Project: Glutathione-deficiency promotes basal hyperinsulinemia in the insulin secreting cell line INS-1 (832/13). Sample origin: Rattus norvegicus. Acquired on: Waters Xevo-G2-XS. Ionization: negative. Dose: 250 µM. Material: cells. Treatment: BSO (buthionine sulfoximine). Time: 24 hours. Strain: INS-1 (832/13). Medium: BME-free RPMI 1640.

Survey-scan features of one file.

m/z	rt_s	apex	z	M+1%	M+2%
225.111	57	3.4e4	1	14	-
847.603	57	9.4e3	-	-	-
185.012	57	5.8e3	-	-	-
897.644	57	5.1e3	-	-	-
950.689	57	7.9e4	1	46	-
928.703	57	7.7e4	1	44	17
952.702	57	4.8e4	1	46	22
143.382	57	4.2e4	-	-	-
948.671	57	3.7e4	1	57	-
211.094	57	3.5e4	-	-	-
922.659	57	2.1e4	1	49	-
872.638	57	1.9e4	1	47	-
898.657	57	1.7e4	1	45	-
976.705	57	1.3e4	1	57	-
421.330	57	1.1e4	1	30	-
974.688	57	9.9e3	1	56	-
143.900	57	9.2e3	-	-	-
449.360	57	6.2e3	1	34	-
349.168	57	5.8e3	1	22	-
874.658	57	8.2e4	1	41	-
282.251	57	1.2e4	-	-	-
978.716	57	8.7e3	1	54	37
475.301	57	7.6e3	1	31	-
337.203	57	5.6e3	-	-	-
271.229	58	7.7e3	-	-	-
440.196	59	1.6e4	-	-	-
886.493	60	8.9e3	1	52	-
862.487	60	1.7e4	1	42	-
860.480	60	1.4e4	1	44	-
888.502	60	9.5e3	1	47	-
248.579	61	6.9e3	2	48	-
734.495	61	5.2e3	1	58	-
823.562	62	5.2e4	-	-	-
849.576	62	2.2e4	-	-	-
797.551	62	1.1e4	-	-	-
822.567	63	7.4e3	-	-	-
848.562	63	7.0e3	-	-	-
480.307	63	6.0e3	-	-	-
847.589	63	8.8e3	-	-	-
129.091	63	1.7e4	-	-	-
282.254	63	8.8e3	-	-	-
241.073	63	5.1e3	-	-	-
250.112	64	2.5e4	-	-	-
248.583	64	6.0e3	-	-	-
185.117	64	5.4e3	-	-	-
165.055	64	9.8e3	-	-	-
293.176	65	7.3e4	1	15	-
236.104	65	2.5e4	-	-	-
221.153	65	1.6e4	1	15	-
220.146	65	5.4e3	-	-	-
822.556	65	6.6e3	-	-	-
248.579	65	6.3e3	-	-	-
140.985	66	1.1e4	-	-	-
297.084	66	2.0e4	-	-	-
298.081	66	6.8e3	-	-	-
822.567	67	6.2e3	-	-	-
838.487	68	2.0e4	1	42	-
810.463	68	1.6e4	1	44	-
836.481	68	1.3e4	1	44	-
309.171	69	5.4e3	-	-	-
812.547	69	1.3e4	-	-	-
822.567	69	6.2e3	-	-	-
248.583	69	6.2e3	-	-	-
107.035	70	1.0e4	-	-	-
399.097	70	4.9e3	-	-	-
167.106	70	5.8e3	-	-	-
356.049	71	5.7e4	1	17	-
298.079	71	7.3e3	-	-	-
378.084	71	5.7e3	1	29	-
194.012	71	4.2e4	-	-	-
135.048	71	3.2e4	-	-	-
398.095	71	2.1e4	-	-	-
737.498	71	1.8e4	-	-	-
552.322	71	1.4e4	-	-	-
343.089	71	1.3e4	-	-	-
580.353	71	6.4e3	-	-	-
332.058	71	2.4e4	1	14	37
434.026	71	1.8e4	-	-	-
593.170	71	1.5e4	1	29	-
345.154	71	1.4e4	1	17	-
635.127	71	5.9e3	1	34	-
847.617	72	9.2e3	-	-	-
790.840	72	7.5e3	-	-	-
754.539	72	7.4e3	-	-	-
248.579	72	5.9e3	-	-	-
412.165	72	8.9e3	1	21	-
872.636	72	8.7e3	1	53	-
115.075	73	3.4e4	1	7	-
129.054	73	1.1e4	-	-	-
558.301	74	9.1e3	1	45	-
293.180	74	7.3e3	-	-	-
557.299	75	3.7e4	-	-	-
256.962	76	1.3e4	-	-	-
1014.812	76	4.9e3	-	-	-
822.570	76	6.1e3	-	-	-
716.795	77	9.7e3	-	-	-
369.300	77	8.0e3	1	29	-
799.551	77	7.2e3	-	-	-
171.102	78	4.1e4	1	10	-
265.146	78	9.8e3	-	-	-
734.485	78	6.0e3	-	-	-
79.956	78	8.1e3	-	-	-
124.971	79	5.3e3	-	-	-
523.320	79	6.3e3	1	33	-
643.434	79	5.7e3	-	-	-
256.962	80	1.5e4	-	-	-
529.267	80	8.2e3	-	-	-
779.546	80	6.6e3	-	-	-
115.032	80	6.5e3	-	-	-
719.535	80	5.4e3	-	-	-
687.482	80	5.0e3	-	-	-
232.925	81	3.1e4	-	-	-
222.079	81	6.6e3	-	-	-
872.567	81	6.1e3	-	-	-
847.583	82	5.1e3	-	-	-
503.351	83	1.1e4	1	29	-
501.335	83	1.2e4	1	33	-
701.503	83	5.6e3	-	-	-
315.253	84	5.5e3	-	-	-
822.569	84	5.1e3	-	-	-
209.153	85	7.8e3	-	-	-
253.142	85	5.9e3	-	-	-
353.049	86	3.0e4	1	19	-
108.044	86	2.1e4	-	-	-
136.040	86	1.9e4	-	-	-
166.284	86	1.0e4	-	-	-
139.058	87	1.0e4	-	-	-
475.319	88	2.2e4	1	25	9
269.246	88	4.9e3	-	-	-
164.034	88	4.9e3	-	-	-
211.035	88	5.7e3	-	-	-
851.563	89	5.0e3	-	-	-
801.550	90	6.4e3	-	-	-
163.018	90	6.1e3	-	-	-
698.489	91	5.9e3	-	-	-
165.065	91	1.2e4	-	-	-
703.511	91	5.2e3	1	72	28
894.623	92	5.1e3	-	-	-
799.558	93	1.8e4	-	-	-
823.561	93	9.2e3	-	-	-
851.575	93	7.5e3	-	-	-
825.559	93	6.6e3	-	-	-
849.574	93	5.6e3	-	-	-
269.249	93	5.1e3	-	-	-
297.152	93	1.5e4	-	-	-
232.925	93	5.6e4	-	-	-
801.563	93	8.8e3	-	-	-
337.235	94	8.3e3	-	-	-
165.058	94	2.6e4	-	-	-
341.084	94	7.8e3	-	-	-
269.246	94	4.9e3	-	-	-
265.146	95	9.4e3	-	-	-
282.251	95	6.3e3	-	-	-
698.480	95	5.0e3	-	-	-
157.086	95	2.5e4	-	-	-
140.984	95	7.2e3	-	-	-
772.531	96	8.9e3	-	-	-
552.321	96	8.0e3	1	32	-
269.249	96	5.5e3	-	-	-
332.057	96	2.8e4	1	14	36
719.485	96	9.1e3	-	-	-
237.090	96	7.7e3	-	-	-
342.087	96	5.3e4	1	15	6
398.096	96	2.2e4	-	-	-
356.049	96	6.1e4	1	18	9
434.025	96	3.0e4	1	22	13
333.207	96	2.3e4	1	19	-
107.035	96	7.8e3	-	-	-
183.102	96	7.3e3	-	-	-
187.132	97	8.7e3	-	-	-
378.084	97	7.7e3	-	-	-
363.250	97	7.6e3	1	23	-
593.171	97	6.2e3	-	-	-
355.285	97	6.0e3	1	26	-
341.269	97	3.0e4	1	23	-
264.157	97	6.1e3	-	-	-
292.890	98	1.0e4	-	-	-
365.266	98	5.1e3	-	-	-
233.923	98	1.2e4	-	-	-
234.923	98	9.8e3	-	-	-
257.960	98	6.0e3	-	-	-
211.097	99	8.0e3	-	-	-
214.913	99	1.9e4	1	15	-
254.905	99	1.4e4	1	16	-
314.927	99	7.6e3	-	-	-
181.024	99	6.6e3	-	-	-
724.517	100	5.3e3	-	-	-
856.604	100	5.2e3	-	-	-
292.060	100	9.9e3	-	-	-
235.118	100	1.4e4	-	-	-
662.476	101	9.7e3	1	35	-
890.594	102	5.8e3	-	-	-
856.597	102	5.3e3	-	-	-
876.571	102	5.9e3	1	61	-
851.565	104	7.7e3	-	-	-
247.119	105	5.3e3	-	-	-
122.031	105	6.6e3	-	-	-
159.102	106	5.2e3	-	-	-
265.046	107	1.0e4	-	-	-
930.624	107	5.5e3	-	-	-
821.583	107	7.0e3	-	-	-
796.579	107	7.9e3	-	-	-
189.015	108	5.0e3	-	-	-
235.118	109	1.3e4	-	-	-
903.596	109	5.9e3	-	-	-
203.031	109	1.3e4	-	-	-
724.510	109	5.9e3	-	-	-
235.121	110	1.2e4	-	-	-
265.146	110	7.5e3	-	-	-
801.557	110	5.2e3	-	-	-
256.962	111	2.1e4	-	-	-
772.576	111	8.4e3	-	-	-
798.529	111	5.9e3	-	-	-
812.543	112	5.8e3	-	-	-
165.066	112	1.3e4	-	-	-
256.958	113	2.0e4	-	-	-
736.500	113	1.1e4	-	-	-
232.925	113	4.3e4	-	-	-
557.286	116	6.6e3	-	-	-
212.223	116	2.9e4	-	-	-
698.486	116	6.4e3	-	-	-
555.272	116	3.2e4	1	27	-
256.958	116	2.2e4	-	-	-
221.031	116	5.2e3	-	-	-
248.973	117	1.6e4	-	-	-
498.288	118	3.8e4	1	26	-
265.149	118	7.9e3	-	-	-
533.286	118	8.9e3	1	32	-
531.272	118	1.5e4	-	-	-
483.270	119	3.6e4	-	-	-
265.146	120	7.1e3	-	-	-
232.922	120	4.4e4	-	-	-
724.514	120	5.6e3	-	-	-
698.481	121	4.9e3	-	-	-
481.255	121	3.1e4	-	-	-
511.300	121	1.6e4	1	23	-
228.159	121	7.3e3	-	-	-
391.285	121	2.6e4	1	25	-
221.028	121	5.1e3	-	-	-
846.614	122	1.2e4	-	-	-
773.539	123	1.9e4	-	-	-
823.564	123	1.1e4	-	-	-
510.291	123	2.7e4	-	-	-
265.046	123	7.5e3	-	-	-
507.272	124	3.1e4	-	-	-
482.259	125	6.4e3	-	-	-
508.275	125	7.8e3	-	-	-
137.986	125	1.2e4	-	-	-
752.532	125	6.4e3	-	-	-
158.060	125	7.9e3	-	-	-
895.605	125	6.9e3	-	-	-
505.255	126	7.1e3	-	-	-
173.117	126	8.9e3	-	-	-
266.107	126	7.9e3	-	-	-
212.339	126	7.2e3	-	-	-
237.090	126	5.6e3	-	-	-
754.536	126	5.6e3	-	-	-
871.611	127	5.8e3	-	-	-
232.925	128	3.8e4	-	-	-
276.065	128	5.9e3	-	-	-
484.274	128	8.0e3	-	-	-
233.923	128	5.4e3	-	-	-
242.174	129	3.1e4	-	-	-
256.237	129	1.2e4	1	10	-
227.090	129	7.1e3	-	-	-
204.050	129	5.8e3	-	-	-
227.093	129	6.9e3	-	-	-
256.233	131	1.1e4	-	-	-
701.499	131	5.4e3	-	-	-
916.599	131	5.1e3	1	61	-
848.593	131	9.2e3	-	-	-
900.579	131	6.8e3	1	57	-
906.624	131	1.8e4	1	51	36
902.592	131	1.6e4	1	51	-
904.609	131	1.5e4	1	54	-
918.619	131	1.3e4	1	57	100
313.238	131	8.1e3	-	-	-
920.635	131	1.1e4	1	54	-
187.008	131	6.6e3	-	-	-
217.004	131	5.1e3	-	-	-
876.576	132	4.3e4	1	53	-
810.569	132	9.3e3	1	54	-
954.622	132	8.0e3	1	56	-
952.604	132	7.2e3	1	54	-
131.070	132	6.2e3	-	-	-
170.080	132	5.2e3	-	-	-
890.591	132	5.9e4	1	48	-
928.607	132	1.7e4	1	54	-
930.622	132	1.4e4	1	52	-
834.595	132	6.5e3	-	-	-
878.592	132	6.5e4	1	42	-
880.606	132	4.5e4	1	44	-
256.237	132	1.1e4	-	-	-
874.561	132	8.8e3	1	62	-
888.578	132	8.6e3	1	54	-
822.591	133	1.6e4	-	-	-
882.620	133	1.5e4	1	37	-
807.574	133	1.4e4	-	-	-
849.575	133	1.0e4	-	-	-
926.596	133	8.7e3	1	57	-
231.976	133	6.3e3	-	-	-
898.606	133	5.3e3	1	58	-
808.582	133	2.1e4	1	43	-
256.958	133	1.3e4	-	-	-
253.032	133	7.4e3	-	-	-
948.600	133	7.1e3	1	49	74
369.298	133	5.2e3	1	27	-
862.562	133	1.3e4	1	46	-
779.554	133	1.2e4	-	-	-
848.551	133	1.1e4	-	-	-
735.504	133	6.3e3	-	-	-
761.508	133	6.1e3	-	-	-
748.807	133	5.1e3	-	-	-
719.465	134	1.5e4	-	-	-
734.513	134	7.1e3	-	-	-
303.231	134	7.1e3	-	-	-
554.286	134	5.7e3	-	-	-
200.129	134	5.3e3	-	-	-
736.503	134	1.5e4	-	-	-
552.272	134	1.3e4	1	30	-
147.065	134	9.4e3	-	-	-
187.096	134	6.9e3	-	-	-
734.506	134	6.6e3	-	-	-
721.484	134	6.1e4	-	-	-
838.560	134	5.9e4	1	44	-
780.554	134	4.6e4	1	46	-
824.550	134	4.1e4	1	44	-
823.562	134	1.3e4	-	-	-
840.868	134	1.1e4	-	-	-
798.597	134	9.5e3	-	-	-
908.563	134	6.2e3	1	51	-
924.593	134	5.0e3	-	-	-
695.466	135	3.2e4	1	45	-
720.493	135	2.8e4	-	-	-
836.547	135	9.4e3	1	45	-
722.784	135	6.9e3	-	-	-
228.159	135	6.4e3	-	-	-
231.979	135	6.3e3	-	-	-
872.619	135	1.5e4	1	48	-
858.619	135	1.2e4	-	-	-
782.567	135	1.6e4	1	40	-
725.515	136	4.3e4	-	-	-
784.586	136	2.4e4	1	49	-
812.543	136	2.9e4	1	45	-
232.925	136	2.5e4	-	-	-
754.539	136	2.5e4	1	37	-
798.531	136	1.7e4	-	-	-
799.549	136	1.1e4	-	-	-
790.829	136	1.0e4	-	-	-
926.611	136	7.1e3	-	-	-
814.560	136	5.6e4	1	41	-
756.555	136	5.1e4	1	42	-
726.517	136	3.9e4	1	41	-
800.547	136	3.6e4	-	-	-
786.513	136	3.4e4	1	41	-
528.271	136	3.0e4	1	28	-
766.818	136	2.7e4	-	-	-
822.573	136	1.2e4	-	-	-
764.805	136	8.7e3	-	-	-
693.447	136	7.3e3	1	62	-
898.584	136	7.1e3	1	56	-
711.495	136	5.6e3	-	-	-
849.545	136	5.5e3	-	-	-
445.267	136	4.9e3	1	34	-
697.479	136	4.5e4	1	65	-
741.525	136	2.6e4	-	-	-
834.528	136	7.5e3	1	51	-
801.562	137	2.0e4	-	-	-
699.496	137	7.8e4	-	-	-
760.492	137	5.9e4	1	40	-
744.830	137	1.9e4	-	-	-
480.307	137	1.0e4	-	-	-
742.815	137	8.6e3	-	-	-
762.792	137	5.4e3	-	-	-
901.605	137	5.1e3	-	-	-
758.569	137	4.9e4	-	-	-
728.525	137	4.3e4	1	42	-
673.479	137	4.0e4	1	33	-
775.534	137	3.0e4	-	-	-
818.880	137	1.7e4	-	-	-
732.493	137	1.3e4	1	41	-
669.449	137	1.1e4	1	59	-
804.861	137	7.2e3	-	-	-
797.547	137	5.5e3	-	-	-
736.495	138	7.5e4	1	40	-
872.564	138	1.3e4	1	45	-
755.484	138	1.3e4	-	-	-
900.587	138	1.1e4	-	-	-
858.546	138	6.8e3	1	59	56
700.499	138	6.6e4	1	30	-
790.840	138	2.9e4	-	-	-
773.544	138	1.4e4	-	-	-
671.466	138	8.3e4	1	47	-
645.451	138	4.1e4	1	34	10
716.794	138	2.2e4	-	-	-
704.464	138	1.3e4	1	47	18
776.829	138	8.5e3	-	-	-
659.464	138	8.3e3	-	-	-
734.485	138	8.2e3	1	48	-
419.255	138	8.2e3	1	27	-
